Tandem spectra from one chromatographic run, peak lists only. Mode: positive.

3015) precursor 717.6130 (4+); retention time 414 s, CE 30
209.0917 : 20, 213.0866 : 67, 226.1185 : 100, 230.1135 : 19, 240.1338 : 33, 241.0817 : 18,
244.1288 : 48, 258.1084 : 28, 259.0914 : 25, 344.1269 : 33, 355.1623 : 16, 391.1966 : 13,
415.1635 : 19, 544.2062 : 34, 545.2100 : 10, 585.2523 : 45, 586.2573 : 15, 658.2841 : 14,
672.3093 : 11, 698.2825 : 10, 701.3968 : 12, 735.3463 : 19, 787.3268 : 27, 788.3321 : 11,
791.4299 : 12, 847.4778 : 16, 863.4460 : 18, 864.4501 : 11, 911.4884 : 11, 916.3704 : 33,
917.3687 : 13, 958.5250 : 12, 959.5162 : 13, 976.5381 : 25, 977.5448 : 18, 1176.5115 : 13

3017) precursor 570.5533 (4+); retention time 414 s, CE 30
201.0864 : 21, 213.0870 : 41, 215.1392 : 29, 216.1327 : 16, 226.1182 : 60, 240.1341 : 40,
242.1861 : 16, 244.1285 : 30, 257.1963 : 13, 275.2079 : 32, 344.1268 : 32, 355.1602 : 14,
373.1740 : 13, 388.2924 : 14, 391.1972 : 15, 415.1641 : 14, 544.2083 : 20, 561.3550 : 13,
561.8564 : 12, 585.2512 : 100, 585.4078 : 13, 586.2529 : 27, 603.4194 : 24, 606.3217 : 13,
616.8703 : 13, 625.8752 : 15, 682.4227 : 16, 701.3877 : 16, 716.2896 : 32, 719.4117 : 16,
731.5179 : 22, 846.5463 : 20, 847.5135 : 23, 848.4976 : 15, 993.6077 : 30, 994.5994 : 15

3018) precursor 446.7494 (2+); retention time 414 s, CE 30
70.0657 : 100, 71.0691 : 2, 72.0815 : 4, 84.0448 : 4, 84.0811 : 17, 86.0969 : 17,
88.0397 : 2, 91.0579 : 2, 102.0551 : 12, 116.0708 : 4, 120.0813 : 4, 129.1022 : 19,
130.1045 : 2, 149.0233 : 2, 158.0045 : 2, 167.1180 : 4, 181.1149 : 10, 181.6167 : 4,
195.1130 : 21, 213.1226 : 25, 229.6412 : 9, 230.1436 : 3, 243.6393 : 59, 244.1405 : 18,
244.6429 : 3, 264.1710 : 2, 292.1647 : 11, 292.6648 : 4, 307.2642 : 2, 310.1733 : 3,
339.8213 : 2, 360.0273 : 4, 389.2177 : 51, 390.2206 : 9, 406.2812 : 2, 486.2694 : 11

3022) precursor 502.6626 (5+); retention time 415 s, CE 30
173.0921 : 25, 185.0917 : 23, 197.1282 : 29, 201.0867 : 29, 209.0919 : 38, 213.0868 : 65,
215.1387 : 55, 226.1184 : 84, 240.1340 : 45, 242.1856 : 16, 243.1338 : 18, 244.1289 : 38,
249.1078 : 36, 257.1971 : 19, 344.1264 : 26, 377.2028 : 44, 505.2981 : 42, 538.8188 : 15,
544.2025 : 16, 568.9898 : 20, 569.3242 : 17, 585.2515 : 100, 585.3994 : 20, 586.2555 : 32,
612.3537 : 34, 612.8534 : 19, 618.3790 : 22, 676.4005 : 33, 676.8993 : 23, 716.2911 : 23,
740.9213 : 20, 741.4220 : 23, 746.4804 : 15, 833.5226 : 18, 1020.5324 : 15, 1076.6320 : 15

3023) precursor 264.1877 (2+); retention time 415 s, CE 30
62.0607 : 15, 81.0703 : 16, 84.0814 : 5, 85.0656 : 4, 86.0971 : 5, 87.0445 : 33,
95.0863 : 3, 102.0916 : 100, 103.0955 : 5, 104.0712 : 5, 123.1169 : 64, 124.1203 : 6,
128.1075 : 4, 143.0945 : 3, 144.1018 : 73, 145.1056 : 5, 170.1177 : 3, 193.1391 : 5,
202.1075 : 8, 264.1879 : 22, 302.1957 : 44, 303.1978 : 7, 344.2063 : 29, 345.2109 : 5,
424.3072 : 5, 441.3327 : 4, 466.3183 : 4

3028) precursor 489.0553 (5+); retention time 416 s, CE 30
207.0869 : 54, 209.0912 : 49, 213.0854 : 56, 226.1177 : 80, 240.1342 : 72, 378.9625 : 58,
390.5458 : 69, 413.1402 : 55, 585.2518 : 100, 610.9094 : 62, 672.9418 : 70, 1033.5017 : 69,
1162.5621 : 69

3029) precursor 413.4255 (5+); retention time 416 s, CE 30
166.0849 : 51, 166.6446 : 54, 167.8654 : 39, 186.1244 : 59, 187.1067 : 53, 213.0858 : 62,
216.2417 : 60, 294.7274 : 58, 582.3806 : 81, 617.4321 : 86, 763.4694 : 71, 778.9667 : 78,
1224.7379 : 100

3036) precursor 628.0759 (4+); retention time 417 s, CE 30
185.0921 : 18, 209.0927 : 14, 213.0870 : 83, 215.1391 : 11, 216.1352 : 14, 226.1183 : 100,
231.0970 : 14, 240.1336 : 46, 243.1445 : 21, 244.1289 : 58, 249.1057 : 17, 257.1974 : 14,
258.1442 : 11, 332.1272 : 12, 344.1256 : 21, 352.1968 : 49, 355.1618 : 12, 377.2024 : 46,
460.2417 : 13, 505.2970 : 16, 506.3017 : 12, 544.2066 : 43, 585.2517 : 67, 586.2521 : 16,
618.3809 : 16, 640.2913 : 13, 676.9011 : 21, 706.4156 : 15, 716.2921 : 35, 787.3222 : 16,
798.4622 : 18, 871.5098 : 13, 916.3777 : 21, 961.6106 : 12, 1102.9318 : 11, 1223.7129 : 16

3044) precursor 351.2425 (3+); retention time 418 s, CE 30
74.0970 : 4, 81.0703 : 14, 84.0812 : 10, 86.0969 : 9, 102.0916 : 100, 103.0949 : 4,
120.0809 : 4, 123.1168 : 41, 124.1202 : 4, 128.1068 : 4, 129.1018 : 6, 193.1384 : 43,
193.6401 : 9, 202.1072 : 41, 203.1098 : 4, 234.1773 : 7, 234.6794 : 3, 284.1856 : 10,
285.1846 : 3, 302.1963 : 15, 324.2159 : 7, 334.7263 : 15, 335.2277 : 7, 345.2384 : 5,
385.2697 : 5, 434.7780 : 7, 485.2896 : 7, 585.3734 : 12, 586.3761 : 3

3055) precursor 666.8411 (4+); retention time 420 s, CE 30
187.0710 : 30, 189.0868 : 23, 199.0710 : 13, 215.1026 : 19, 217.0816 : 24, 227.0659 : 92,
245.0763 : 33, 247.1284 : 16, 258.1081 : 23, 286.1030 : 20, 288.1188 : 32, 304.1132 : 11,
316.1135 : 100, 317.1161 : 13, 387.1495 : 36, 502.1771 : 11, 551.3326 : 10, 700.4108 : 10,
773.9346 : 15, 774.4363 : 11, 830.9813 : 11, 860.4700 : 11, 908.5040 : 12, 908.9974 : 13,
909.4949 : 13, 938.5183 : 11, 939.0129 : 13, 982.0296 : 14, 982.5330 : 13, 983.0395 : 11,
1016.5429 : 12, 1017.0409 : 11, 1033.0601 : 13, 1090.0703 : 14, 1090.5713 : 25, 1091.0699 : 12

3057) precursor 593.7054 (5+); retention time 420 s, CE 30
207.1125 : 37, 209.0912 : 19, 213.0866 : 39, 215.1385 : 11, 226.1183 : 78, 230.1134 : 20,
240.1339 : 49, 244.1291 : 42, 258.1448 : 10, 261.1556 : 27, 341.1827 : 11, 344.1264 : 25,
421.1705 : 18, 530.1901 : 37, 549.2656 : 18, 569.2551 : 100, 570.2558 : 32, 587.2467 : 12,
620.3097 : 10, 632.6776 : 21, 650.3550 : 21, 656.0236 : 23, 656.3594 : 35, 656.6949 : 11,
658.2802 : 9, 757.3097 : 21, 773.3153 : 35, 774.3205 : 20, 818.4370 : 10, 844.4577 : 10,
845.4482 : 11, 849.3935 : 22, 861.4721 : 9, 886.3555 : 54, 887.3654 : 18, 948.5221 : 11

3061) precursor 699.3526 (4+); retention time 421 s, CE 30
199.0712 : 13, 215.1030 : 17, 217.0815 : 25, 227.0658 : 86, 229.1185 : 13, 241.0815 : 13,
245.0764 : 26, 258.1075 : 22, 259.0918 : 28, 286.1030 : 22, 288.1184 : 33, 298.1032 : 11,
304.1135 : 10, 316.1137 : 100, 317.1174 : 13, 369.1389 : 10, 387.1499 : 41, 559.3080 : 10,
732.3840 : 11, 838.9518 : 11, 860.4745 : 11, 865.4959 : 10, 894.9988 : 13, 909.0109 : 10,
959.5286 : 14, 967.0004 : 10, 973.5251 : 11, 1003.0406 : 15, 1003.5399 : 12, 1016.5563 : 10,
1017.0383 : 11, 1046.5593 : 15, 1047.0542 : 12, 1097.5702 : 10, 1154.5846 : 16, 1155.0991 : 19

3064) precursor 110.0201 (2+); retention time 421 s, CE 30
55.0550 : 2, 69.0704 : 7, 77.9990 : 4, 82.0655 : 4, 86.0067 : 3, 86.5059 : 2,
87.0044 : 100, 87.5059 : 5, 90.9479 : 2, 94.0121 : 6, 96.0096 : 36, 96.5111 : 2,
97.0098 : 5, 98.5122 : 18, 113.9637 : 20, 131.9741 : 24, 154.9900 : 3

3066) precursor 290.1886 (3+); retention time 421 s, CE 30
62.0606 : 8, 70.0657 : 4, 81.0703 : 29, 84.0812 : 10, 85.0654 : 5, 95.0858 : 4,
102.0915 : 79, 114.5654 : 14, 123.1168 : 90, 124.1200 : 8, 132.0114 : 6, 143.0939 : 100,
143.5958 : 18, 145.0495 : 10, 156.1015 : 10, 158.1171 : 30, 159.1207 : 5, 164.6095 : 13,
173.1228 : 4, 193.1383 : 85, 193.6397 : 15, 202.1071 : 94, 203.1103 : 12, 223.4872 : 26,
223.8215 : 8, 227.1384 : 14, 228.1225 : 6, 234.1768 : 10, 243.1464 : 12, 245.1491 : 19,
284.1853 : 6, 302.1958 : 49, 303.1993 : 9, 324.2157 : 9, 345.2375 : 17, 346.2407 : 4

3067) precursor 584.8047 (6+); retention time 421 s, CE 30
242.1852 : 14, 244.1292 : 100, 258.1450 : 23, 291.1358 : 25, 344.1270 : 77, 355.1616 : 49,
415.1639 : 29, 516.2140 : 22, 543.2631 : 19, 544.2053 : 54, 545.2150 : 21, 552.3607 : 14,
567.2397 : 20, 587.2479 : 16, 601.8326 : 16, 649.8763 : 17, 654.6478 : 17, 658.2911 : 23,
676.6030 : 21, 682.3715 : 18, 700.3755 : 21, 713.3632 : 24, 716.2912 : 74, 717.2855 : 21,
749.0887 : 18, 758.4273 : 23, 763.4163 : 19, 769.3190 : 19, 787.3275 : 68, 869.1197 : 24,
894.9983 : 18, 898.3588 : 22, 916.3707 : 83, 1070.5591 : 19, 1176.5552 : 19, 1201.6309 : 19

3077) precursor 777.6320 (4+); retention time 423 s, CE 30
215.1024 : 9, 217.0814 : 12, 227.0658 : 77, 228.0688 : 7, 244.0922 : 21, 245.0759 : 21,
258.1078 : 13, 262.1027 : 5, 286.1028 : 10, 286.1390 : 5, 288.1186 : 27, 298.1026 : 7,
304.1138 : 5, 316.1133 : 100, 317.1163 : 14, 369.1384 : 7, 387.1497 : 40, 388.1519 : 7,
502.1771 : 7, 520.1874 : 5, 986.5338 : 5, 1042.5449 : 4, 1043.5482 : 4, 1078.4941 : 5,
1124.0878 : 5, 1138.0861 : 5, 1181.1095 : 5, 1181.6055 : 7, 1182.0988 : 5, 1188.6051 : 5,
1195.6099 : 5, 1245.6322 : 7, 1246.1233 : 8, 1246.6162 : 5, 1303.6376 : 5, 1527.8059 : 5

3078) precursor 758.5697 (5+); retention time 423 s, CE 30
284.1235 : 6, 286.1028 : 10, 288.1186 : 26, 298.1027 : 8, 301.1500 : 14, 316.1133 : 100,
317.1162 : 16, 369.1385 : 7, 387.1499 : 49, 388.1532 : 9, 502.1766 : 7, 520.1878 : 5,
683.3098 : 9, 700.3329 : 13, 797.3484 : 7, 814.3758 : 10, 815.3605 : 10, 926.3905 : 6,
927.3882 : 5, 943.4163 : 6, 944.3951 : 7, 964.4891 : 5, 967.5074 : 5, 1002.1657 : 7,
1002.4981 : 8, 1002.8311 : 5, 1014.4594 : 6, 1015.4403 : 6, 1016.5632 : 5, 1017.0397 : 6,
1035.1862 : 7, 1035.5176 : 7, 1058.5227 : 9, 1058.8584 : 6, 1096.5319 : 5, 1144.4905 : 5

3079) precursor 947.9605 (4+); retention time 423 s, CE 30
286.1031 : 6, 288.1187 : 22, 301.1499 : 10, 316.1134 : 100, 317.1162 : 14, 369.1391 : 5,
387.1499 : 53, 388.1526 : 10, 502.1766 : 6, 700.3347 : 11, 814.3764 : 7, 815.3676 : 6,
943.4177 : 8, 944.3972 : 6, 1014.4559 : 10, 1015.4509 : 8, 1016.5186 : 5, 1017.0460 : 6,
1096.5345 : 5, 1102.5455 : 5, 1143.5012 : 8, 1144.4958 : 8, 1255.5143 : 7, 1256.5039 : 5,
1272.5394 : 12, 1273.5353 : 10, 1328.1691 : 5, 1328.6665 : 5, 1336.6760 : 6, 1337.1802 : 6,
1354.5885 : 5, 1371.6112 : 9, 1372.6030 : 9, 1373.5986 : 5, 1471.6779 : 6, 1600.7184 : 6

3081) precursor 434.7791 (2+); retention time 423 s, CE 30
62.0606 : 3, 70.0656 : 13, 72.0813 : 4, 81.0702 : 10, 84.0811 : 7, 86.0968 : 8,
92.6723 : 11, 102.0915 : 100, 103.0947 : 3, 107.0495 : 8, 123.1168 : 40, 128.1071 : 3,
129.1023 : 3, 145.0491 : 4, 193.1387 : 4, 202.1071 : 84, 203.1101 : 4, 234.1774 : 8,
239.0706 : 12, 269.0797 : 23, 284.1864 : 12, 293.0797 : 14, 297.0750 : 6, 302.1935 : 3,
323.0914 : 8, 334.7269 : 33, 335.0898 : 7, 335.2295 : 9, 353.1017 : 4, 402.2110 : 3,
434.7787 : 10, 485.2876 : 18, 486.2882 : 3, 585.3740 : 17, 586.3763 : 3, 685.3881 : 8

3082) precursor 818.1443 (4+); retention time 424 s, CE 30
227.0659 : 70, 227.0882 : 2, 228.0687 : 3, 229.1178 : 2, 244.0933 : 14, 245.0764 : 15,
258.1078 : 11, 262.1019 : 2, 286.1031 : 9, 286.1372 : 3, 288.1192 : 22, 289.1233 : 2,
298.1033 : 8, 304.1139 : 3, 312.1191 : 2, 316.1134 : 100, 316.1482 : 5, 317.1156 : 12,
330.1297 : 3, 369.1394 : 3, 387.1497 : 36, 388.1521 : 7, 502.1782 : 3, 520.1858 : 2,
987.5100 : 3, 989.5079 : 2, 1120.5579 : 3, 1121.5841 : 3, 1127.5879 : 3, 1128.5992 : 2,
1191.5919 : 6, 1220.6254 : 2, 1235.6094 : 2, 1249.6136 : 3, 1291.6196 : 3, 1300.6459 : 6

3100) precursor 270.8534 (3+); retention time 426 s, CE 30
57.0706 : 4, 58.0657 : 3, 62.0607 : 14, 67.0549 : 4, 71.0863 : 4, 81.0703 : 29,
84.0813 : 4, 87.0445 : 29, 89.0600 : 9, 95.0860 : 6, 102.0916 : 100, 103.0951 : 3,
107.0494 : 5, 123.1168 : 93, 124.1203 : 5, 128.1069 : 4, 144.1017 : 78, 145.0498 : 4,
145.1053 : 4, 149.0595 : 4, 164.6093 : 3, 173.0960 : 5, 185.6153 : 4, 193.1384 : 39,
193.6395 : 4, 202.1072 : 46, 214.1436 : 36, 214.6451 : 4, 215.1067 : 17, 225.0844 : 4,
229.1483 : 3, 302.1957 : 29, 324.2173 : 9, 344.2065 : 28, 345.2378 : 13, 387.2491 : 4

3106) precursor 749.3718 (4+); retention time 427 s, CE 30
215.1025 : 11, 217.0819 : 16, 219.0977 : 17, 227.0658 : 67, 228.0687 : 7, 229.1180 : 6,
240.1335 : 6, 245.0764 : 25, 258.1078 : 17, 286.1034 : 14, 286.1401 : 7, 288.1185 : 30,
298.1038 : 7, 304.1148 : 4, 316.1137 : 100, 316.1477 : 5, 317.1149 : 10, 369.1385 : 6,
387.1496 : 34, 502.1773 : 7, 559.3073 : 7, 939.0057 : 6, 994.5297 : 6, 1060.5509 : 6,
1073.5649 : 7, 1078.4812 : 7, 1103.5861 : 8, 1145.5895 : 6, 1146.5850 : 12, 1147.0907 : 6,
1181.5967 : 7, 1197.1167 : 4, 1198.6432 : 5, 1254.6157 : 8, 1255.1307 : 14, 1255.6421 : 6

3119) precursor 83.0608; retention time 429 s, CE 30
53.0030 : 2, 53.0393 : 3, 55.0187 : 2, 55.0550 : 85, 56.0502 : 100, 59.0498 : 7,
60.0451 : 2, 70.0657 : 3, 74.0605 : 2, 74.0971 : 9, 83.0607 : 41

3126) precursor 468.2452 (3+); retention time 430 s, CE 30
102.0553 : 18, 106.0501 : 16, 115.0865 : 13, 120.0806 : 28, 129.1021 : 66, 185.0927 : 5,
198.1233 : 15, 213.0870 : 6, 216.0976 : 5, 226.1183 : 70, 226.1526 : 23, 227.1212 : 5,
234.1079 : 6, 244.1274 : 6, 277.1182 : 6, 313.1504 : 12, 314.1326 : 40, 323.1706 : 5,
331.1606 : 100, 332.1620 : 24, 337.1882 : 4, 341.1815 : 13, 355.2104 : 6, 373.2242 : 6,
376.1847 : 4, 433.2078 : 6, 440.2514 : 5, 459.2580 : 13, 488.2513 : 6, 502.2633 : 18,
574.2828 : 28, 601.3369 : 5, 617.2905 : 19, 618.2934 : 5, 716.3566 : 12, 717.3688 : 5

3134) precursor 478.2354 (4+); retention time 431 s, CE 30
147.1126 : 10, 173.0919 : 24, 185.0918 : 10, 197.1283 : 20, 199.1074 : 9, 201.0872 : 26,
209.0922 : 25, 213.0863 : 52, 215.1389 : 60, 216.1350 : 8, 226.1184 : 53, 234.1450 : 39,
240.1348 : 45, 243.1343 : 10, 244.1284 : 35, 344.1271 : 32, 362.2387 : 53, 381.1147 : 20,
391.1976 : 10, 399.1264 : 28, 497.7803 : 10, 502.2266 : 9, 544.2067 : 11, 553.2983 : 9,
585.2502 : 100, 586.2514 : 23, 587.2535 : 10, 598.3232 : 10, 624.3373 : 62, 625.3395 : 17,
716.2945 : 9, 752.4292 : 41, 753.4274 : 10, 881.4670 : 37, 882.4696 : 20, 994.5504 : 23

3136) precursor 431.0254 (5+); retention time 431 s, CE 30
173.0920 : 31, 185.0919 : 34, 197.1280 : 27, 201.0868 : 45, 209.0918 : 57, 213.0867 : 97,
215.1388 : 60, 216.1340 : 31, 219.0795 : 27, 226.1185 : 100, 240.1339 : 87, 243.1348 : 24,
244.1290 : 39, 247.0742 : 27, 260.1967 : 56, 344.1255 : 40, 391.1974 : 24, 415.1613 : 28,
456.2085 : 69, 475.3233 : 51, 497.3095 : 30, 497.8067 : 23, 544.2084 : 26, 552.8276 : 24,
585.2514 : 29, 587.2480 : 31, 603.4196 : 53, 618.3716 : 39, 618.8743 : 28, 674.3870 : 31,
718.4428 : 54, 719.4133 : 45, 847.4995 : 26, 865.5133 : 73, 866.5150 : 51, 993.6005 : 29

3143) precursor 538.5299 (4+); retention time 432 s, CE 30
173.0919 : 11, 197.1279 : 14, 201.0866 : 20, 209.0917 : 13, 213.0866 : 29, 215.1389 : 40,
216.1339 : 13, 226.1184 : 44, 240.1339 : 39, 243.1335 : 12, 244.1286 : 28, 260.1967 : 28,
344.1278 : 27, 355.1609 : 11, 391.1953 : 10, 415.1635 : 11, 475.3228 : 22, 497.3071 : 14,
552.8257 : 11, 562.3314 : 12, 585.2507 : 100, 586.2529 : 32, 587.2512 : 13, 603.4176 : 19,
618.3710 : 13, 640.2930 : 11, 673.8881 : 12, 701.3988 : 11, 716.2894 : 25, 718.4452 : 22,
719.4099 : 16, 847.5029 : 13, 865.5164 : 38, 866.5153 : 21, 993.6094 : 15, 994.6002 : 11

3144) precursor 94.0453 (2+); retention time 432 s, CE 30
53.0393 : 17, 59.5217 : 11, 62.0243 : 3, 67.0548 : 7, 68.5271 : 9, 71.0296 : 100,
71.5302 : 14, 72.0283 : 6, 78.0375 : 8, 80.0348 : 58, 80.5354 : 8, 81.0340 : 3,
82.5375 : 25, 87.0425 : 3, 91.0546 : 47, 91.5428 : 5, 92.0578 : 8, 96.0527 : 6,
100.0248 : 4, 105.0449 : 10, 118.0350 : 4

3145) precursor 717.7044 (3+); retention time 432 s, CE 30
198.1238 : 9, 209.0912 : 9, 213.0870 : 68, 226.1182 : 100, 227.1222 : 8, 240.1338 : 26,
242.1848 : 7, 244.1286 : 37, 247.0744 : 7, 260.1971 : 18, 337.1489 : 8, 344.1271 : 23,
355.1628 : 8, 415.1642 : 22, 475.3238 : 23, 544.2037 : 40, 545.2092 : 7, 585.2550 : 11,
603.4163 : 25, 604.4164 : 8, 606.3334 : 9, 648.3339 : 7, 657.2909 : 19, 865.5092 : 28,
866.5185 : 11, 889.9622 : 19, 890.4636 : 21, 890.9698 : 10, 891.4713 : 7, 916.3707 : 8,
976.5447 : 11, 993.6058 : 7, 994.6112 : 11, 1122.6306 : 10, 1123.6514 : 11, 1235.7328 : 8

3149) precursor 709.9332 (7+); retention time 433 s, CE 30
344.1284 : 61, 355.1624 : 51, 373.1716 : 25, 424.2207 : 44, 525.2679 : 19, 543.2686 : 21,
544.2081 : 55, 585.2488 : 100, 587.2558 : 23, 602.2885 : 21, 619.3121 : 24, 625.2968 : 48,
656.3635 : 52, 657.2871 : 19, 716.2888 : 23, 760.3712 : 18, 769.3896 : 19, 769.6428 : 46,
774.1500 : 24, 774.4067 : 19, 787.3226 : 20, 821.9001 : 23, 830.9104 : 51, 831.4058 : 48,
886.4653 : 44, 894.9934 : 21, 901.4688 : 19, 901.7906 : 20, 913.4658 : 47, 914.4590 : 21,
916.3721 : 69, 951.4720 : 19, 969.0082 : 19, 1042.5044 : 57, 1177.5228 : 18, 1304.1808 : 20

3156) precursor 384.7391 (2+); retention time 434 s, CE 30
55.0550 : 5, 70.0657 : 6, 72.0813 : 100, 73.0845 : 3, 86.0968 : 29, 90.0553 : 21,
102.0916 : 6, 123.1171 : 4, 129.1020 : 7, 143.1180 : 2, 157.0971 : 8, 202.1075 : 4,
203.1395 : 2, 237.1336 : 3, 248.1735 : 4, 254.1605 : 3, 276.6846 : 7, 294.1555 : 3,
326.2181 : 6, 410.2500 : 6, 495.3399 : 2, 523.3330 : 2, 552.3627 : 3, 566.3403 : 8,
567.3440 : 2, 580.3580 : 3, 612.3832 : 10, 613.3865 : 2, 651.4296 : 5, 669.4036 : 15,
670.4063 : 5

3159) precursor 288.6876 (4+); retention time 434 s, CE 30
81.0704 : 28, 84.0811 : 11, 85.0654 : 9, 92.6743 : 8, 102.0915 : 54, 114.5653 : 5,
123.1168 : 84, 124.1203 : 8, 130.0864 : 10, 143.0940 : 37, 143.5959 : 11, 145.0492 : 22,
162.0761 : 4, 183.0296 : 4, 184.0321 : 4, 184.1328 : 8, 190.1238 : 4, 193.1382 : 59,
193.6387 : 8, 202.1072 : 100, 203.1096 : 5, 204.4680 : 5, 206.1461 : 3, 223.4874 : 5,
233.1173 : 3, 243.1458 : 18, 243.6471 : 4, 245.1486 : 13, 247.1322 : 3, 284.1841 : 8,
293.1890 : 4, 302.1966 : 26, 303.1995 : 4, 324.2169 : 8, 345.2379 : 9, 402.2124 : 9

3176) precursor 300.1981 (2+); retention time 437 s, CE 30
57.0706 : 21, 58.0658 : 4, 67.0549 : 5, 81.0704 : 13, 84.0811 : 6, 85.0652 : 27,
99.0443 : 8, 115.0390 : 6, 123.1168 : 42, 124.1203 : 5, 140.1430 : 8, 143.0938 : 7,
145.0493 : 5, 159.0650 : 36, 162.0757 : 8, 176.0917 : 7, 184.1331 : 21, 184.6346 : 6,
202.1072 : 65, 203.1105 : 6, 216.1227 : 92, 217.1262 : 9, 221.6250 : 11, 230.1380 : 10,
242.1384 : 4, 250.1539 : 100, 250.6554 : 28, 272.1668 : 5, 300.2007 : 9, 302.1954 : 26,
303.1993 : 5, 324.2164 : 12, 341.2436 : 9, 441.3310 : 5, 459.2693 : 26, 460.2744 : 6

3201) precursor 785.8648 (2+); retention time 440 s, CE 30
129.1022 : 15, 134.0446 : 17, 136.0618 : 100, 141.1020 : 35, 169.0966 : 56, 183.1135 : 27,
201.1225 : 19, 211.1060 : 11, 229.1183 : 11, 231.0982 : 29, 233.1123 : 67, 241.0811 : 44,
243.1342 : 40, 259.0932 : 69, 348.0710 : 56, 396.0982 : 10, 439.1011 : 77, 439.2318 : 11,
467.2237 : 49, 475.2191 : 32, 536.2454 : 10, 538.2618 : 37, 554.2561 : 15, 563.2504 : 10,
625.2953 : 14, 695.3173 : 12, 712.3270 : 15, 752.3419 : 11, 769.3428 : 37, 886.3798 : 10,
949.4357 : 96, 950.4379 : 42, 967.4484 : 68, 968.4531 : 41, 1080.5283 : 15, 1444.5496 : 10

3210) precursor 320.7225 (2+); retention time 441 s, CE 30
70.0657 : 25, 72.0813 : 84, 73.0847 : 4, 84.0811 : 13, 86.0968 : 28, 92.6744 : 4,
101.1076 : 6, 120.0805 : 2, 129.1024 : 17, 130.0862 : 2, 143.1178 : 97, 144.1215 : 7,
147.1126 : 23, 171.1126 : 16, 185.1647 : 2, 199.1799 : 12, 209.1286 : 2, 213.1599 : 5,
226.1547 : 18, 244.1652 : 100, 245.1680 : 12, 357.2493 : 7, 470.3349 : 5

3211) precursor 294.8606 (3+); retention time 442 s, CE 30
81.0703 : 25, 84.0813 : 9, 85.0652 : 17, 95.0858 : 5, 114.5654 : 13, 115.0389 : 5,
123.0788 : 10, 123.1168 : 79, 124.1200 : 8, 143.0939 : 100, 143.5956 : 17, 145.0492 : 8,
156.1015 : 7, 159.0646 : 10, 162.0757 : 13, 166.0860 : 5, 184.1331 : 21, 190.1244 : 15,
190.4589 : 7, 193.1382 : 16, 202.1071 : 67, 203.1107 : 7, 216.1227 : 45, 223.4875 : 6,
227.1385 : 14, 230.1173 : 5, 243.1464 : 5, 245.1493 : 23, 248.1285 : 5, 250.1543 : 23,
250.6556 : 9, 264.6677 : 9, 291.1931 : 6, 302.1960 : 25, 345.2364 : 7, 416.2286 : 12

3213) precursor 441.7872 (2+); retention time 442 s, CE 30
70.0658 : 18, 81.0703 : 15, 84.0814 : 11, 85.0654 : 4, 86.0969 : 16, 115.0391 : 4,
123.1169 : 68, 129.1021 : 4, 143.0934 : 4, 159.0652 : 12, 184.1325 : 32, 184.1689 : 24,
193.1384 : 4, 202.1064 : 23, 216.1228 : 100, 217.1259 : 6, 234.1778 : 18, 245.1494 : 6,
257.3958 : 4, 264.6677 : 11, 284.1865 : 20, 284.6828 : 74, 285.1844 : 30, 291.1936 : 18,
302.1977 : 5, 327.2285 : 5, 334.7271 : 71, 335.2301 : 24, 367.2599 : 5, 371.7260 : 4,
391.7425 : 19, 392.2439 : 11, 441.7889 : 15, 485.2866 : 18, 585.3697 : 24, 586.3729 : 10

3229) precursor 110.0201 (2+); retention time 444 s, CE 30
55.0550 : 2, 68.0500 : 3, 69.0704 : 5, 72.9375 : 2, 77.9988 : 4, 82.0655 : 3,
86.0068 : 4, 87.0044 : 100, 87.5061 : 5, 88.0043 : 2, 94.0120 : 4, 96.0096 : 34,
96.5111 : 2, 97.0097 : 3, 98.5122 : 14, 113.9637 : 20, 131.9741 : 21, 154.9900 : 3

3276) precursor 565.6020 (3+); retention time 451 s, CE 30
129.1022 : 100, 130.0862 : 9, 130.1058 : 6, 147.1125 : 13, 185.0924 : 7, 201.0873 : 6,
209.0915 : 7, 213.0865 : 23, 215.1386 : 8, 226.1182 : 27, 240.1339 : 26, 244.1285 : 14,
262.1393 : 15, 344.1267 : 14, 355.1606 : 7, 373.1760 : 5, 391.1986 : 7, 405.2137 : 8,
409.2072 : 30, 410.2122 : 5, 415.1613 : 9, 502.2304 : 6, 518.2988 : 5, 520.2410 : 7,
537.3013 : 17, 544.2054 : 10, 585.2496 : 40, 586.2571 : 10, 640.2960 : 7, 648.3364 : 12,
666.3464 : 18, 667.3426 : 7, 716.2929 : 8, 779.4270 : 14, 908.4752 : 5, 979.5126 : 6

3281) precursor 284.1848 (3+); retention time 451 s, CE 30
81.0704 : 31, 83.0858 : 3, 84.0813 : 8, 85.0652 : 3, 89.0601 : 3, 95.0858 : 7,
114.5653 : 8, 123.1168 : 68, 124.1200 : 3, 133.0858 : 3, 143.0939 : 51, 143.5957 : 9,
145.0492 : 23, 155.6041 : 2, 156.1021 : 7, 156.6043 : 2, 162.0763 : 10, 184.1325 : 12,
190.1239 : 15, 190.4589 : 6, 202.1072 : 100, 203.1097 : 10, 214.6171 : 3, 227.1383 : 3,
228.1214 : 2, 239.1471 : 6, 243.1466 : 38, 243.6480 : 15, 245.1487 : 10, 257.1595 : 2,
264.6660 : 2, 284.1858 : 8, 324.2167 : 6, 402.2117 : 3, 445.2552 : 3, 485.2837 : 2

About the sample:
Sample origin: Mus musculus
Mass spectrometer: Thermo Q Exactive Orbitrap
Sample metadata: time: day 21 after surgery; strain: C57BL/6; material: kidney; method: positive mode; treatment: unilateral ischemia-reperfusion (UIR); chromatography: Reversed phase; ACQUITY UPLC® HSS T3 column
Title: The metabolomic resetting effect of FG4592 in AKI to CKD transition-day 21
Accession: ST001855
